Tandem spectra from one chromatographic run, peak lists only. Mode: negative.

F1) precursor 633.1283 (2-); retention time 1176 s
328.0588;48% 326.0432;45% 304.9399;3% 294.0709;25% 276.0603;3% 253.0265;4% 250.0810;6% 248.0654;4% 238.0811;4% 236.0654;29% 225.0317;3% 223.0201;4% 221.0545;3% 219.0389;5% 207.0389;3% 193.0595;3% 181.0597;3% 167.0440;6% 141.0171;100% 128.0354;3% 59.0133;21%

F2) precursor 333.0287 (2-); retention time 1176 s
304.0612;5% 264.9258;25% 258.9693;5% 232.9538;92% 230.9382;5% 216.9698;60% 214.9547;4% 210.0884;3% 198.9661;9% 197.0568;4% 188.9638;5% 186.9484;4% 184.9502;4% 184.9327;32% 179.0464;9% 175.0185;18% 169.0620;6% 163.9146;8% 160.0075;5% 153.0672;9% 143.0464;23% 132.9141;3% 129.9267;5% 129.0387;3% 128.0355;100% 122.8881;5% 118.9108;3% 115.9111;9% 111.9340;5% 105.9969;11% 102.0020;3% 100.0041;11% 99.0564;6% 97.0408;8% 86.0246;3% 74.0244;10%

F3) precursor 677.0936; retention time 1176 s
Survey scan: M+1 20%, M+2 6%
328.0588;100% 326.0432;63% 316.0534;2% 310.0477;2% 294.0709;32% 276.0602;2% 253.0266;9% 250.0811;13% 248.0654;9% 238.0811;13% 236.0654;71% 225.0317;6% 221.0546;6% 219.0388;10% 207.0389;9% 199.0161;3% 193.0596;12% 181.0597;7% 179.0465;2% 167.0440;21% 160.0076;3% 153.0671;2% 150.0173;3% 128.0354;6%

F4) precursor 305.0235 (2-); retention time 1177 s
272.0888;8% 254.0784;7% 210.0886;13% 197.0569;3% 185.0569;2% 181.0620;3% 179.0464;16% 175.0184;6% 169.0620;5% 167.0829;3% 167.0464;5% 166.0987;3% 160.0075;6% 153.0671;7% 146.0460;7% 145.0622;3% 143.0463;75% 141.0670;4% 141.0171;62% 135.0564;4% 128.0355;62% 127.0514;4% 105.9968;4% 101.0721;3% 100.0041;4% 99.0564;17% 97.0407;5% 87.0562;3% 86.0246;8% 82.0296;2% 74.0244;22% 59.0133;100% 58.0293;6%

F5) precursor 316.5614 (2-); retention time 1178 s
328.0587;18% 327.0465;12% 326.0432;56% 295.0746;6% 294.0710;36% 272.0891;6% 254.0781;6% 250.0812;11% 248.0654;11% 238.0812;8% 237.0695;12% 236.0654;100% 225.0318;8% 221.0545;16% 219.0388;15% 210.0886;17% 207.0388;12% 193.0596;34% 181.0598;13% 179.0464;21% 169.0620;6% 167.0440;50% 160.0076;14% 153.0671;11% 150.0173;9% 146.0461;10% 144.0497;7% 143.0464;91% 129.0388;6% 128.0355;85% 127.0514;6% 100.0041;7% 99.0564;22% 86.0246;12% 74.0244;28% 58.0292;7%

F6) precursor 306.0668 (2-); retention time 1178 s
272.0887;8% 254.0785;7% 211.0922;4% 210.0886;17% 197.0571;4% 180.0498;4% 179.0464;17% 175.0186;5% 169.0623;4% 167.0464;6% 166.0987;5% 160.0075;9% 153.0670;8% 146.0461;10% 145.0620;4% 144.0496;15% 143.0463;100% 142.0204;14% 141.0671;5% 141.0170;13% 135.0565;5% 129.0388;12% 128.0354;83% 127.0513;4% 105.9968;4% 100.0598;3% 100.0041;6% 99.0564;23% 97.0408;5% 87.0562;5% 86.0245;10% 82.0296;3% 74.0244;28% 60.0167;11% 59.0133;28% 58.0293;8%

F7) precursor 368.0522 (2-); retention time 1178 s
350.0409;13% 329.0617;3% 328.0589;61% 327.0461;3% 326.0432;51% 316.0537;5% 304.0530;13% 294.0708;19% 253.0271;5% 250.0810;9% 248.0656;7% 238.0810;7% 237.0691;3% 236.0654;62% 225.0318;4% 221.0543;5% 219.0390;6% 207.0387;7% 199.0162;6% 193.0597;15% 181.9895;8% 181.0599;6% 177.9456;2% 167.0440;25% 160.0075;6% 150.0175;4% 128.0354;12% 59.0133;100%

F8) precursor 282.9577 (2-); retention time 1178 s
200.9548;78% 141.0171;3% 118.9696;7% 78.9588;100% 59.0133;42%

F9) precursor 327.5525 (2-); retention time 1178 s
329.0621;9% 326.0432;37% 316.0534;4% 304.0526;5% 295.0745;5% 294.0709;37% 253.0264;9% 250.0810;23% 248.0654;11% 239.0852;4% 238.0810;32% 237.0691;14% 236.0654;100% 225.0317;14% 221.0545;24% 219.0388;15% 207.0389;27% 199.0161;8% 197.0569;4% 194.0631;6% 193.0596;43% 181.9895;7% 181.0597;30% 179.0464;6% 175.0490;9% 171.0776;5% 168.0473;7% 167.0440;67% 160.0075;8% 153.0671;7% 150.0174;21% 143.0463;6% 131.0286;4% 128.0354;32% 127.0514;4% 74.0244;4%

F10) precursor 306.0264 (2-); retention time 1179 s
273.0923;3% 272.0892;8% 254.0785;8% 211.0926;5% 210.0886;15% 181.0625;4% 180.0497;4% 179.0464;19% 175.0187;5% 169.0621;5% 167.0827;4% 167.0462;6% 166.0987;6% 160.0075;8% 153.0671;7% 146.0460;8% 144.0496;15% 143.0463;100% 142.0204;15% 141.0671;5% 141.0171;16% 135.0565;5% 129.0389;12% 128.0354;81% 127.0513;4% 105.9967;4% 100.0041;5% 99.0564;22% 97.0407;7% 87.0562;4% 86.0246;11% 82.0296;3% 74.0244;32% 60.0167;12% 59.0133;38% 58.0293;8%

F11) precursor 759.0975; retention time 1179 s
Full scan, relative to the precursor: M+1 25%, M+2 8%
350.0409;18% 348.0252;29% 330.0148;5% 328.0588;100% 326.0432;89% 316.0530;37% 304.0529;11% 294.0709;76% 276.0602;3% 272.0628;3% 253.0266;5% 250.0811;10% 248.0654;6% 247.0313;6% 238.0813;4% 236.0654;47% 225.0318;38% 221.0546;5% 219.0390;10% 207.0388;3% 199.0160;5% 197.0007;3% 193.0595;5% 181.9894;5% 181.0597;3% 167.0440;9% 160.0074;5% 150.0173;3% 128.0353;6%

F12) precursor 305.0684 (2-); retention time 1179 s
272.0888;5% 254.0784;4% 210.0885;8% 197.0568;2% 179.0464;9% 175.0185;4% 169.0618;2% 167.0463;2% 166.0987;3% 160.0076;3% 153.0672;3% 146.0461;4% 143.0463;42% 141.0671;2% 141.0171;63% 135.0565;2% 128.0355;38% 127.0515;2% 105.9968;3% 100.0041;3% 99.0564;9% 97.0407;3% 87.0562;2% 86.0246;5% 74.0244;12% 59.0133;100% 58.0293;3%

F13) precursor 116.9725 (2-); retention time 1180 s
116.9725;8% 99.0090;3% 73.0292;20% 71.0499;2% 59.0133;100%

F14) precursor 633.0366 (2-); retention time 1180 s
328.0588;17% 326.0432;17% 304.9399;2% 294.0709;10% 250.0809;2% 236.0654;11% 223.0202;4% 167.0439;3% 141.0171;100% 59.0133;19%

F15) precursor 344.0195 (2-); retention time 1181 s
383.9784;4% 328.0589;7% 326.0433;33% 313.9756;3% 294.0709;5% 264.9260;12% 258.9695;6% 248.0655;9% 238.0813;2% 236.0654;70% 233.9570;2% 232.9538;87% 230.9381;5% 219.0389;6% 216.9699;62% 207.0388;5% 198.9665;7% 196.9693;4% 193.0596;23% 188.9642;4% 186.9484;4% 184.9327;33% 181.0596;4% 175.0184;3% 167.0440;30% 150.0173;4% 129.9267;6% 129.0389;4% 128.0355;100% 122.8879;4% 115.9112;8% 111.9340;8%

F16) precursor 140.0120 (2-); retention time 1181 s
140.0120;9% 78.9588;100% 59.0133;43%

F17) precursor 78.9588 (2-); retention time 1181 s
78.9588;100%

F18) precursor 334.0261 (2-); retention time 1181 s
304.0619;4% 266.9211;17% 264.9259;6% 234.9492;65% 233.9571;6% 232.9537;25% 218.9654;39% 216.9697;20% 214.0838;6% 210.0887;5% 200.9616;4% 198.9659;7% 197.0570;5% 196.0728;16% 190.9594;2% 186.9283;22% 184.9327;9% 179.0463;16% 175.0187;17% 169.0618;8% 165.9102;5% 160.0076;2% 153.0670;8% 143.0464;25% 131.9223;2% 129.0389;7% 128.0355;100% 124.8835;4% 117.9066;6% 113.0358;17% 105.9969;11% 102.0020;2% 100.0041;13% 99.0565;7% 97.0408;8% 74.0245;9%

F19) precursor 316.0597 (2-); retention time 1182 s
328.0589;24% 327.0458;5% 326.0432;73% 294.0710;39% 254.0786;7% 250.0812;10% 248.0652;11% 238.0811;10% 236.0655;100% 225.0320;9% 221.0547;16% 219.0388;15% 210.0886;18% 207.0388;10% 193.0597;30% 181.0596;12% 179.0465;19% 175.0491;6% 169.0619;5% 167.0440;46% 160.0075;11% 153.0674;9% 150.0174;8% 146.0461;8% 143.0464;75% 141.0669;7% 135.0565;6% 128.0354;82% 127.0514;6% 105.9969;5% 100.0041;8% 99.0565;18% 97.0408;5% 86.0246;8% 74.0244;25% 58.0293;5%

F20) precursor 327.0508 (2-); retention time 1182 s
329.0617;5% 304.0526;9% 294.0708;34% 253.0261;9% 250.0810;19% 248.0650;8% 245.0004;5% 238.0812;30% 237.0688;10% 236.0655;100% 225.0318;16% 221.0548;19% 219.0390;15% 218.9595;8% 207.0390;19% 200.9494;11% 199.0161;6% 197.0574;4% 194.0631;4% 193.0596;38% 181.9899;4% 181.0597;25% 179.0462;5% 175.0488;7% 171.0777;6% 167.0440;55% 160.0075;7% 158.9388;16% 156.9596;5% 153.0671;4% 150.0174;16% 143.0463;6% 131.0285;4% 128.0355;28% 78.9588;6% 74.0244;4%

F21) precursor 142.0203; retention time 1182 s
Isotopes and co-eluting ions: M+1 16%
60.0167;97% 59.0133;100%

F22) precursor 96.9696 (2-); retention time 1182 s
96.9696;24% 78.9588;100%

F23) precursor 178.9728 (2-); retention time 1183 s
96.9696;100% 78.9588;21%

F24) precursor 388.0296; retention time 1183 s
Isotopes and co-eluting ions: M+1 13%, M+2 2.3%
142.0203;66% 141.0170;100% 60.0166;20% 59.0133;83%

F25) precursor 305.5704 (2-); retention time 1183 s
179.0464;2% 143.0463;11% 142.0204;6% 141.0171;59% 128.0354;9% 99.0564;3% 74.0244;3% 60.0166;4% 59.0133;100%

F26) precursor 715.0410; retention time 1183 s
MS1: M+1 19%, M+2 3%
386.9433;3% 223.0202;6% 141.0171;100% 59.0133;14%

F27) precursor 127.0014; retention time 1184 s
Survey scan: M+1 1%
83.0499;4% 59.0133;100%

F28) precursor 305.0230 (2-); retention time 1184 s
143.0463;2% 141.0170;61% 128.0354;3% 59.0133;100%

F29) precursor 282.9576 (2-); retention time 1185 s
200.9549;82% 141.0171;4% 118.9696;9% 78.9588;100% 59.0133;42%

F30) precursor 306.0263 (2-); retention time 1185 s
210.0884;3% 179.0464;3% 160.0076;3% 143.0463;18% 142.0204;42% 141.0171;41% 128.0354;13% 99.0564;4% 74.0244;4% 60.0167;33% 59.0133;100%

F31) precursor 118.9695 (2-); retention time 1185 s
137.0277;7% 118.9697;10% 117.0013;6% 101.0065;12% 94.9806;36% 76.9697;100% 60.9746;4% 59.0133;50%

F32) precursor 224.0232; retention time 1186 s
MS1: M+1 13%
142.0204;25% 141.9948;3% 141.0171;13% 126.0564;3% 60.0167;51% 59.0133;100%

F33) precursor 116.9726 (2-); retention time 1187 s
116.9727;15% 91.6339;13% 73.0291;25% 59.0133;100%

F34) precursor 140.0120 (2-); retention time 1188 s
140.0120;8% 78.9588;100% 59.0133;48%

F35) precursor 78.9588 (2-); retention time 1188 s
78.9588;100% 62.9636;1%

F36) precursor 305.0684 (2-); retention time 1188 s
141.0171;64% 59.0133;100%

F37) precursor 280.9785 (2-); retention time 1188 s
141.0171;3% 116.9726;100% 78.9588;6% 59.0133;14%

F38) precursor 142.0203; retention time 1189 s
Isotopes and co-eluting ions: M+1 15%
60.0167;94% 59.0133;100%

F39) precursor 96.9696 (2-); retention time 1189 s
96.9696;23% 78.9588;100%

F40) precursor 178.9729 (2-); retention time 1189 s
96.9696;100% 78.9588;21%

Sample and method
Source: Mus musculus
Acquired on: Thermo Exactive Plus Orbitrap
Time: 9 h
Material: bone marrow-derived macrophages
Treatment: LPS
Method: HILIC, negative mode
Genotype: wild type
Sample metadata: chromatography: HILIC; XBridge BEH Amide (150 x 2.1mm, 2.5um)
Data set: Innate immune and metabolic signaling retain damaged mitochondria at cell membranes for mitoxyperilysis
